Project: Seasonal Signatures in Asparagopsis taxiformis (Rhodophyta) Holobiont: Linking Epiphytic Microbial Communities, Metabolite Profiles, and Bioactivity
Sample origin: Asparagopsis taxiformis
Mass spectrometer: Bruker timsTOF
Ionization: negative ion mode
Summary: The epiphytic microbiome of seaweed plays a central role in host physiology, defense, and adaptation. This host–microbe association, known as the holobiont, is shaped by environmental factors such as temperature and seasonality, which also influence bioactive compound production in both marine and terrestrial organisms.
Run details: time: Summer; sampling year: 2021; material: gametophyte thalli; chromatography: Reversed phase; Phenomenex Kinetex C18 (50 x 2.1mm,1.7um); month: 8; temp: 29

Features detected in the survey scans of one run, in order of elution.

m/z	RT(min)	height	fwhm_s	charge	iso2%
412.685	2.19	1.4e3	7	-	-
306.830	2.23	1.4e3	29	-	-
304.832	2.23	1.3e3	35	-	-
298.840	2.26	1.1e3	10	-	-
158.926	2.31	2.6e3	156	-	-
158.926	2.43	2.6e3	156	-	-
156.943	2.49	1.3e3	14	-	-
408.757	2.71	1.3e3	12	-	-
278.884	2.76	1.8e3	90	-	-
298.871	2.91	1.9e3	162	-	-
141.017	3.00	1.6e3	81	-	-
300.867	3.03	1.4e3	6	-	-
198.918	3.07	1.7e3	110	-	-
398.842	3.21	1.2e3	29	-	-
526.600	3.24	1.3e3	5	-	-
398.841	3.43	1.0e3	6	-	-
318.877	3.58	1.3e3	9	-	-
230.831	3.76	1.3e3	9	-	-
526.599	3.82	1.4e3	41	-	-
276.818	3.91	2.7e3	30	-	-
260.842	3.91	1.3e3	10	-	-
298.872	3.93	1.5e3	8	-	-
272.823	3.96	2.4e3	29	-	-
448.768	3.96	1.1e3	8	-	-
274.821	3.98	5.1e3	30	-	-
256.846	3.98	1.4e3	12	-	-
206.912	3.98	1.3e3	8	-	-
206.950	4.05	1.6e3	84	-	-
344.781	4.05	1.2e3	21	-	-
372.823	4.06	1.9e3	14	-	-
528.597	4.06	1.5e3	53	-	-
412.752	4.08	1.2e3	10	-	-
466.781	4.10	1.8e3	67	-	-
376.686	4.13	1.9e3	34	-	-
452.784	4.17	1.3e3	4	-	-
622.585	4.18	2.5e3	12	-	-
278.808	4.18	1.6e3	18	-	-
204.896	4.20	2.2e3	15	-	-
419.682	4.20	1.9e3	45	-	-
480.679	4.20	1.7e3	28	-	-
164.899	4.20	1.5e3	35	-	-
618.590	4.22	5.0e3	10	-	-
620.587	4.22	4.2e3	12	-	-
616.591	4.22	2.4e3	13	-	-
202.898	4.22	2.3e3	13	-	-
276.811	4.22	2.2e3	31	-	-
372.690	4.22	1.9e3	35	-	-
204.914	4.22	1.2e3	17	-	-
374.688	4.24	2.6e3	54	-	-
526.598	4.25	1.3e3	5	-	-
478.718	4.29	2.6e3	15	-	-
452.783	4.29	1.2e3	8	-	-
476.720	4.30	3.6e3	16	-	-
474.723	4.30	2.4e3	15	-	-
420.187	4.30	2.3e3	8	-	-
211.134	4.30	1.6e3	8	-	-
414.751	4.32	2.7e3	49	-	-
862.467	4.32	1.5e3	8	-	-
394.795	4.32	1.4e3	10	-	-
416.749	4.36	1.5e3	18	-	-
522.708	4.36	1.5e3	10	-	-
524.706	4.36	1.4e3	12	-	-
412.752	4.36	1.4e3	18	-	-
162.901	4.36	1.3e3	26	-	-
396.839	4.37	1.8e3	13	-	-
570.572	4.37	1.4e3	9	-	-
394.842	4.37	1.2e3	5	-	-
526.667	4.39	3.3e3	32	-	-
450.784	4.39	1.5e3	24	-	-
530.663	4.39	1.4e3	8	-	-
528.665	4.41	3.0e3	26	-	-
524.668	4.41	1.7e3	23	-	-
210.888	4.41	1.5e3	17	-	-
568.573	4.41	1.5e3	19	-	-
524.584	4.41	1.1e3	8	-	-
424.673	4.41	1.1e3	10	-	-
442.660	4.43	3.2e3	20	-	-
804.443	4.45	7.0e3	20	-	-
444.658	4.45	4.0e3	20	-	-
808.439	4.47	6.3e3	20	-	-
802.445	4.47	3.0e3	19	-	-
446.656	4.47	2.6e3	23	-	-
470.677	4.47	2.3e3	34	-	-
292.765	4.49	6.6e3	68	-	-
446.755	4.49	2.3e3	30	-	-
448.754	4.49	2.0e3	20	-	-
151.113	4.49	1.2e3	6	-	-
294.763	4.50	7.1e3	68	-	-
314.834	4.50	1.3e3	13	-	-
758.456	4.52	3.5e3	44	-	-
510.587	4.54	6.0e3	12	-	-
508.589	4.54	5.9e3	13	-	-
512.585	4.54	3.1e3	11	-	-
762.452	4.54	2.3e3	37	-	-
338.834	4.54	1.4e3	15	-	-
810.437	4.56	2.7e3	24	-	-
756.458	4.56	2.3e3	39	-	-
336.838	4.56	1.7e3	24	-	-
468.779	4.56	1.5e3	63	-	-
760.453	4.58	3.4e3	38	-	-
506.592	4.58	3.1e3	11	-	-
290.767	4.58	2.7e3	71	-	-
296.760	4.58	2.4e3	75	-	-
144.965	4.58	1.5e3	18	-	-
390.765	4.58	1.3e3	8	-	-
424.690	4.60	2.8e3	56	-	-
406.760	4.60	2.6e3	14	-	-
248.923	4.60	1.9e3	14	-	-
482.675	4.60	1.1e3	6	-	-
438.731	4.62	3.9e3	11	-	-
440.729	4.62	3.4e3	11	-	-
334.842	4.62	1.9e3	31	-	-
340.768	4.62	1.6e3	20	-	-
442.728	4.62	1.3e3	5	-	-
408.758	4.63	1.9e3	16	-	-
436.733	4.63	1.8e3	10	-	-
404.762	4.63	1.6e3	15	-	-
442.761	4.65	1.9e3	8	-	-
316.831	4.67	2.1e3	34	-	-
432.776	4.67	1.8e3	18	-	-
434.774	4.67	1.6e3	16	-	-
448.770	4.69	2.6e3	44	-	-
444.758	4.69	1.9e3	18	-	-
362.734	4.69	1.6e3	13	-	-
462.805	4.69	1.6e3	10	-	-
378.747	4.71	2.7e3	17	-	-
141.017	4.71	1.4e3	30	-	-
366.729	4.72	4.1e3	17	-	-
368.844	4.72	3.7e3	31	-	-
460.807	4.72	1.4e3	12	-	-
181.124	4.72	1.4e3	10	-	-
564.662	4.72	1.2e3	5	-	-
306.829	4.74	4.4e3	12	-	-
302.834	4.74	4.3e3	13	-	-
364.731	4.74	3.7e3	15	-	-
528.697	4.74	3.4e3	31	-	-
257.140	4.74	2.8e3	9	-	-
450.768	4.74	2.6e3	46	-	-
368.728	4.74	1.8e3	13	-	-
560.668	4.74	1.6e3	11	-	-
452.765	4.74	1.3e3	33	-	-
143.108	4.77	4.0e3	10	-	-
370.860	4.77	3.3e3	30	-	-
518.678	4.77	3.2e3	12	-	-
120.022	4.77	2.8e3	11	-	-
380.745	4.77	2.6e3	16	-	-
225.113	4.77	1.9e3	6	-	-
562.666	4.77	1.6e3	13	-	-
258.844	4.77	1.6e3	18	-	-
530.695	4.79	4.7e3	34	-	-
370.844	4.79	2.1e3	15	-	-
520.675	4.79	2.1e3	9	-	-
372.857	4.79	2.0e3	45	-	-
366.846	4.79	2.0e3	32	-	-
516.680	4.79	1.9e3	12	-	-
376.749	4.79	1.2e3	11	-	-
532.693	4.81	3.1e3	33	-	-
242.176	4.81	2.5e3	10	-	-
368.861	4.81	1.9e3	35	-	-
394.896	4.83	5.5e3	12	-	-
151.040	4.83	3.7e3	12	-	-
396.894	4.83	2.7e3	10	-	-
286.739	4.83	2.5e3	54	-	-
474.687	4.83	1.5e3	8	-	-
177.092	4.85	2.8e3	10	-	-
392.898	4.85	2.8e3	10	-	-
209.155	4.88	2.7e3	12	-	-
253.145	4.88	2.7e3	15	-	-
116.893	4.88	1.5e3	11	-	-
309.824	4.88	1.4e3	23	-	-
516.798	4.88	1.4e3	10	-	-
324.728	4.90	5.8e3	20	-	-
284.977	4.90	3.6e3	8	-	-
332.719	4.90	2.0e3	22	-	-
182.989	4.90	1.2e3	23	-	-
412.685	4.92	4.2e3	30	-	-
286.975	4.92	3.1e3	9	-	-
198.878	4.92	1.2e3	28	-	-
502.682	4.94	7.0e3	31	-	-
310.839	4.94	2.4e3	38	-	-
392.762	4.94	2.3e3	54	-	-
322.839	4.94	2.1e3	21	-	-
308.841	4.94	1.5e3	14	-	-
498.686	4.96	7.0e3	25	-	-
594.743	4.96	4.4e3	12	-	-
598.739	4.96	4.1e3	10	-	-
140.919	4.96	2.7e3	62	-	-
582.608	4.96	2.1e3	14	-	-
370.844	4.96	1.3e3	15	-	-
596.741	4.98	6.1e3	13	-	-
390.765	4.98	2.9e3	23	-	-
580.610	4.98	2.1e3	15	-	-
482.831	4.98	1.6e3	6	-	-
646.707	4.98	1.5e3	20	-	-
312.837	4.98	1.2e3	12	-	-
164.996	5.00	2.2e3	7	-	-
178.051	5.00	2.1e3	8	-	-
374.751	5.00	1.3e3	11	-	-
430.828	5.03	1.9e3	7	-	-
144.965	5.03	1.6e3	29	-	-
141.017	5.03	1.4e3	10	-	-
554.676	5.03	1.3e3	7	-	-
678.593	5.05	4.5e3	8	-	-
676.595	5.05	4.1e3	9	-	-
674.596	5.05	2.4e3	11	-	-
390.828	5.05	2.3e3	8	-	-
680.592	5.05	2.2e3	6	-	-
564.783	5.05	1.4e3	10	-	-
344.781	5.08	2.6e3	55	-	-
480.796	5.08	1.8e3	30	-	-
456.675	5.10	5.5e3	12	-	-
560.602	5.10	4.8e3	12	-	-
566.595	5.10	4.7e3	11	-	-
550.599	5.10	3.5e3	45	-	-
368.746	5.10	3.3e3	22	-	-
552.598	5.10	3.1e3	47	-	-
332.759	5.10	3.0e3	18	-	-
413.060	5.10	2.3e3	6	-	-
366.748	5.10	2.2e3	31	-	-
338.770	5.10	2.1e3	71	-	-
370.743	5.10	1.9e3	19	-	-
415.058	5.10	1.8e3	6	-	-
558.604	5.10	1.2e3	6	-	-
284.734	5.13	3.9e3	40	-	-
390.865	5.13	3.2e3	8	-	-
334.757	5.13	3.0e3	15	-	-
570.608	5.13	1.5e3	21	-	-
454.677	5.13	1.4e3	9	-	-
388.639	5.13	1.2e3	9	-	-
534.825	5.15	6.6e3	15	-	-
370.977	5.15	4.1e3	18	-	-
372.976	5.15	3.5e3	25	-	-
118.912	5.15	2.8e3	94	-	-
536.824	5.15	2.2e3	19	-	-
554.596	5.15	2.0e3	35	-	-
179.844	5.15	1.7e3	37	-	-
240.752	5.15	1.6e3	39	-	-
181.842	5.15	1.5e3	28	-	-
210.943	5.18	3.2e3	11	-	-
208.946	5.18	2.8e3	11	-	-
638.751	5.18	2.3e3	8	-	-
346.779	5.18	2.2e3	58	-	-
340.768	5.18	2.0e3	34	-	-
462.805	5.18	1.9e3	21	-	-
292.747	5.18	1.6e3	23	-	-
568.609	5.18	1.5e3	17	-	-
382.879	5.18	1.4e3	8	-	-
342.783	5.18	1.4e3	6	-	-
464.803	5.18	1.4e3	19	-	-
470.610	5.21	4.6e3	26	-	-
286.734	5.21	4.1e3	37	-	-
120.910	5.21	3.1e3	81	-	-
380.881	5.21	3.0e3	8	-	-
452.599	5.21	3.0e3	25	-	-
379.041	5.21	3.0e3	8	-	-
528.814	5.21	3.0e3	15	-	-
460.806	5.21	2.1e3	12	-	-
482.794	5.21	1.9e3	24	-	-
448.770	5.21	1.8e3	6	-	-
221.067	5.21	1.7e3	25	-	-
766.361	5.23	4.5e3	23	-	-
598.518	5.23	4.3e3	21	-	-
606.510	5.23	3.6e3	23	-	-
454.597	5.23	3.0e3	21	-	-
768.359	5.23	2.9e3	21	-	-
497.755	5.23	2.7e3	18	-	-
474.606	5.23	2.4e3	26	-	-
504.679	5.23	2.2e3	53	-	-
450.601	5.23	1.8e3	18	-	-
290.749	5.23	1.7e3	23	-	-
238.754	5.23	1.6e3	54	-	-
280.911	5.25	5.0e3	20	1	99
472.608	5.25	4.6e3	26	-	-
502.748	5.25	3.4e3	23	-	-
558.673	5.25	2.7e3	9	-	-
624.520	5.25	2.7e3	25	-	-
556.676	5.25	2.6e3	10	-	-
554.677	5.25	2.5e3	7	-	-
468.612	5.25	2.2e3	30	-	-
560.672	5.25	1.9e3	6	-	-
354.983	5.25	1.5e3	10	-	-
714.448	5.25	1.4e3	16	-	-
808.371	5.25	1.4e3	22	-	-
528.666	5.25	1.1e3	12	-	-
195.103	5.28	6.6e3	10	-	-
764.363	5.28	6.4e3	25	-	-
618.526	5.28	6.3e3	23	-	-
390.684	5.28	5.6e3	31	-	-
432.694	5.28	5.4e3	34	-	-
762.365	5.28	5.1e3	23	-	-
286.738	5.28	4.1e3	31	-	-
496.754	5.28	4.0e3	27	-	-
638.648	5.28	3.5e3	8	-	-
430.696	5.28	3.4e3	36	-	-
550.838	5.28	3.4e3	23	-	-
616.528	5.28	3.0e3	25	-	-
760.367	5.28	2.7e3	23	-	-
636.618	5.28	2.6e3	8	-	-
288.737	5.28	2.1e3	14	-	-
640.646	5.28	2.0e3	8	-	-
642.611	5.28	1.9e3	13	-	-
636.651	5.28	1.8e3	8	-	-
250.754	5.28	1.6e3	7	-	-
252.752	5.28	1.5e3	10	-	-
758.521	5.28	1.5e3	31	-	-
810.368	5.28	1.5e3	31	-	-
712.450	5.28	1.4e3	18	-	-
231.835	5.28	1.4e3	16	-	-
282.736	5.28	1.2e3	12	-	-
622.522	5.30	6.2e3	25	-	-
504.577	5.30	5.7e3	8	-	-
502.579	5.30	5.4e3	8	-	-
434.692	5.30	4.3e3	32	-	-
388.685	5.30	4.3e3	28	-	-
392.682	5.30	4.0e3	28	-	-
640.613	5.30	3.5e3	11	-	-
500.582	5.30	3.5e3	7	-	-
167.108	5.30	3.5e3	13	-	-
255.124	5.30	3.2e3	8	-	-
506.575	5.30	2.7e3	7	-	-
388.749	5.30	1.5e3	8	-	-
560.740	5.30	1.4e3	7	-	-
276.810	5.30	1.3e3	8	-	-
516.831	5.30	1.3e3	13	-	-
261.059	5.30	1.2e3	7	-	-
394.680	5.30	1.2e3	13	-	-
638.614	5.32	4.4e3	10	-	-
532.827	5.32	3.5e3	16	-	-
306.761	5.32	3.5e3	21	-	-
312.755	5.32	2.9e3	26	-	-
456.595	5.32	1.7e3	17	-	-
518.831	5.32	1.6e3	7	-	-
552.837	5.35	3.2e3	22	-	-
620.588	5.35	1.5e3	5	-	-
356.981	5.35	1.5e3	10	-	-
618.591	5.35	1.4e3	5	-	-
548.839	5.35	1.2e3	19	-	-
648.621	5.35	1.0e3	11	-	-
612.736	5.37	7.2e3	10	-	-
610.738	5.37	5.4e3	10	-	-
614.735	5.37	5.3e3	9	-	-
436.689	5.37	2.3e3	34	-	-
508.793	5.37	2.2e3	7	-	-
432.757	5.37	1.6e3	12	-	-
554.835	5.37	1.4e3	13	-	-
812.367	5.37	1.3e3	22	-	-
550.566	5.39	4.5e3	19	-	-
504.798	5.39	4.4e3	8	-	-
458.809	5.39	3.9e3	7	-	-
456.812	5.39	3.6e3	8	-	-
502.800	5.39	3.4e3	10	-	-
506.796	5.39	3.1e3	7	-	-
440.713	5.39	2.3e3	8	-	-
442.711	5.39	2.2e3	7	-	-
460.808	5.39	1.8e3	8	-	-
616.736	5.39	1.4e3	7	-	-
200.876	5.39	1.4e3	50	-	-
476.765	5.41	4.1e3	7	-	-
265.143	5.41	3.2e3	7	-	-
243.160	5.41	2.9e3	5	-	-
500.124	5.41	1.9e3	5	-	-
352.967	5.41	1.6e3	22	-	-
224.876	5.41	1.3e3	33	-	-
640.598	5.43	5.3e3	7	-	-
478.763	5.43	5.1e3	9	-	-
634.603	5.43	4.9e3	9	-	-
440.182	5.43	2.3e3	5	-	-
498.127	5.43	2.1e3	5	-	-
594.707	5.46	3.8e3	10	-	-
486.669	5.46	3.6e3	9	-	-
478.678	5.46	3.3e3	12	-	-
309.171	5.46	2.7e3	13	-	-
352.849	5.46	2.6e3	20	-	-
494.731	5.46	2.1e3	22	-	-
434.854	5.46	2.0e3	7	-	-
760.521	5.46	1.6e3	28	-	-
596.704	5.49	4.7e3	9	-	-
266.830	5.49	4.5e3	9	-	-
270.825	5.49	4.2e3	9	-	-
568.594	5.49	2.1e3	14	-	-
600.619	5.49	1.7e3	9	-	-
482.737	5.49	1.7e3	46	-	-
350.852	5.49	1.5e3	6	-	-
514.817	5.49	1.5e3	6	-	-
598.687	5.51	5.5e3	11	-	-
600.683	5.51	3.3e3	12	-	-
315.159	5.51	3.0e3	6	-	-
373.102	5.51	2.9e3	6	-	-
680.609	5.51	2.7e3	9	-	-
528.664	5.51	2.5e3	8	-	-
678.611	5.51	2.4e3	11	-	-
602.617	5.51	1.9e3	6	-	-
676.611	5.51	1.5e3	8	-	-
347.125	5.54	2.8e3	14	-	-
226.874	5.54	1.7e3	8	-	-
490.596	5.57	5.9e3	10	-	-
538.681	5.57	5.6e3	26	-	-
558.689	5.57	5.5e3	18	-	-
542.677	5.57	4.7e3	29	-	-
352.723	5.57	3.3e3	6	-	-
